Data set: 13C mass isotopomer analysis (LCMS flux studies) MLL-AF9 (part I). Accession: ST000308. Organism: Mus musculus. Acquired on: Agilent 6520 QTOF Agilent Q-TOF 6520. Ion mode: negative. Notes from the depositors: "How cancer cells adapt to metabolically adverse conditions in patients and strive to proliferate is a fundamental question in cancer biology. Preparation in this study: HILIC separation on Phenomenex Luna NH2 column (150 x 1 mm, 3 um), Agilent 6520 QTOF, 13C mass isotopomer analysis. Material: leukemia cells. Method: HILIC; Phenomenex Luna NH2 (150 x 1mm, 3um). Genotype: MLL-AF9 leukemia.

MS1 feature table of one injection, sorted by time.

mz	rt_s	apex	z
235.180	432	2.1e3	-
846.650	432	2.0e3	-
176.042	432	1.4e3	-
439.070	433	1.4e3	-
956.974	434	2.0e3	-
661.569	434	1.4e3	-
407.158	435	1.6e3	-
939.525	435	1.5e3	-
187.107	436	2.4e3	-
856.557	436	2.3e3	-
733.548	436	1.4e3	-
274.050	436	1.4e3	-
388.828	436	1.3e3	-
426.788	436	1.2e3	-
845.561	437	3.0e3	-
687.610	437	1.7e3	-
751.554	437	1.7e3	-
864.563	437	1.5e3	-
528.105	438	1.9e3	-
827.566	438	1.8e3	-
653.116	438	1.7e3	-
560.476	439	2.3e3	1
369.239	439	2.2e3	-
326.034	439	1.3e3	-
383.106	441	2.3e3	-
756.153	441	2.2e3	-
506.123	441	2.0e3	-
261.056	441	1.7e3	-
1131.597	441	1.3e3	1
881.173	441	1.3e3	-
631.138	442	4.4e3	-
79.957	442	4.1e3	-
501.083	442	3.9e3	-
1006.584	442	2.5e3	1
638.208	442	2.2e3	-
374.037	442	1.5e3	-
881.164	442	1.4e3	-
286.976	443	4.7e3	-
543.014	443	1.5e3	-
401.048	443	1.3e3	-
